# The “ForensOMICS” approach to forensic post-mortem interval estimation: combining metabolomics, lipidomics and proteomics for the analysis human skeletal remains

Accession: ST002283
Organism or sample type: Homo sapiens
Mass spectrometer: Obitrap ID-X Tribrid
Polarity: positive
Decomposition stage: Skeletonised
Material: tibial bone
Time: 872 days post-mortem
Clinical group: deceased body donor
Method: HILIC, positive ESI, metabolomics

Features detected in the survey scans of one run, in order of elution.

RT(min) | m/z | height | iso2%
8.14 | 124.9222 | 1.1e5 | -
8.14 | 962.5353 | 1.0e5 | -
8.14 | 444.7935 | 4.8e4 | -
8.14 | 882.5715 | 4.4e4 | -
8.15 | 458.7693 | 4.2e5 | 46
8.15 | 131.1175 | 2.9e5 | -
8.15 | 710.6522 | 2.1e5 | 60
8.15 | 626.6908 | 2.0e5 | -
8.15 | 796.6112 | 1.6e5 | -
8.15 | 878.5739 | 1.4e5 | 92
8.15 | 546.7267 | 7.1e4 | -
8.15 | 798.6096 | 6.3e4 | -
8.15 | 948.5597 | 5.7e4 | -
8.15 | 714.6486 | 5.0e4 | -
8.15 | 717.3651 | 4.9e4 | -
8.15 | 581.8919 | 4.8e4 | -
8.15 | 376.8066 | 4.3e4 | -
8.16 | 694.6782 | 1.4e5 | -
8.16 | 778.6391 | 1.0e5 | -
8.16 | 281.0080 | 1.0e5 | -
8.16 | 862.5995 | 9.1e4 | -
8.16 | 636.3829 | 9.1e4 | -
8.16 | 358.8340 | 8.9e4 | -
8.16 | 864.5985 | 8.1e4 | -
8.16 | 183.0525 | 7.9e4 | -
8.16 | 629.3130 | 7.6e4 | -
8.16 | 946.5612 | 7.6e4 | -
8.16 | 614.8710 | 6.6e4 | -
8.16 | 592.3568 | 6.3e4 | -
8.16 | 280.8176 | 5.7e4 | -
8.16 | 603.9052 | 5.7e4 | -
8.16 | 743.9800 | 5.5e4 | -
8.16 | 708.3597 | 5.5e4 | -
8.16 | 612.7154 | 5.1e4 | -
8.16 | 622.3665 | 4.9e4 | -
8.16 | 534.6988 | 4.8e4 | -
8.16 | 532.7013 | 4.8e4 | -
8.16 | 560.3807 | 4.3e4 | -
8.16 | 644.3800 | 4.3e4 | -
8.16 | 866.5977 | 4.1e4 | -
8.17 | 526.7560 | 2.2e5 | -
8.17 | 442.7952 | 1.5e5 | -
8.17 | 610.7169 | 1.3e5 | -
8.17 | 528.7543 | 1.0e5 | -
8.17 | 780.6375 | 7.1e4 | -
8.17 | 696.6765 | 6.6e4 | -
8.17 | 276.8706 | 6.0e4 | -
8.17 | 282.8151 | 4.7e4 | -
8.17 | 336.8429 | 4.2e4 | -
8.18 | 313.8515 | 1.5e5 | -
8.18 | 354.8159 | 8.7e4 | -
8.18 | 481.7742 | 6.3e4 | -
8.18 | 397.8132 | 6.1e4 | -
8.18 | 270.8543 | 4.2e4 | -
8.19 | 274.8725 | 2.7e5 | -
8.19 | 188.0701 | 2.6e5 | -
8.19 | 205.0966 | 1.8e5 | -
8.19 | 510.7823 | 6.9e4 | -
8.20 | 280.1049 | 9.3e4 | -
8.20 | 648.4331 | 4.7e4 | -
8.20 | 594.7431 | 4.2e4 | -
8.21 | 242.1492 | 9.9e4 | -
8.21 | 264.8438 | 5.7e4 | -
8.21 | 780.0092 | 4.4e4 | -
8.22 | 667.4776 | 1.4e5 | -
8.22 | 258.8987 | 6.9e4 | -
8.22 | 780.5118 | 6.7e4 | -
8.22 | 599.3786 | 5.8e4 | -
8.22 | 498.2383 | 4.9e4 | -
8.22 | 769.4630 | 4.9e4 | -
8.22 | 774.3992 | 4.6e4 | -
8.22 | 824.0360 | 4.5e4 | -
8.22 | 791.4765 | 4.2e4 | -
8.22 | 327.1059 | 4.1e4 | -
8.22 | 684.5604 | 4.0e4 | -
8.25 | 186.1120 | 1.8e5 | -
8.25 | 481.2399 | 4.7e4 | -
8.25 | 410.2032 | 4.4e4 | -
8.26 | 203.1385 | 1.1e5 | -
8.26 | 242.9247 | 5.4e4 | -
8.27 | 483.3757 | 4.0e4 | -
8.28 | 117.1382 | 1.2e5 | -
8.31 | 186.1232 | 8.9e4 | -
8.31 | 772.6122 | 4.1e4 | -
8.32 | 184.9850 | 1.3e5 | -
8.32 | 283.1743 | 8.9e4 | -
8.32 | 130.0859 | 8.9e4 | -
8.32 | 563.4017 | 8.1e4 | -
8.32 | 131.1175 | 4.0e4 | -
8.32 | 303.8828 | 4.0e4 | -
8.33 | 508.3243 | 5.4e4 | -
8.33 | 522.9999 | 5.0e4 | -
8.34 | 659.4801 | 2.8e5 | -
8.34 | 637.4669 | 2.4e5 | -
8.34 | 704.0078 | 1.9e5 | -
8.34 | 286.1752 | 1.4e5 | -
8.34 | 623.4512 | 1.2e5 | -
8.34 | 733.5168 | 1.2e5 | -
8.34 | 557.4119 | 9.2e4 | -
8.34 | 527.9032 | 7.5e4 | -
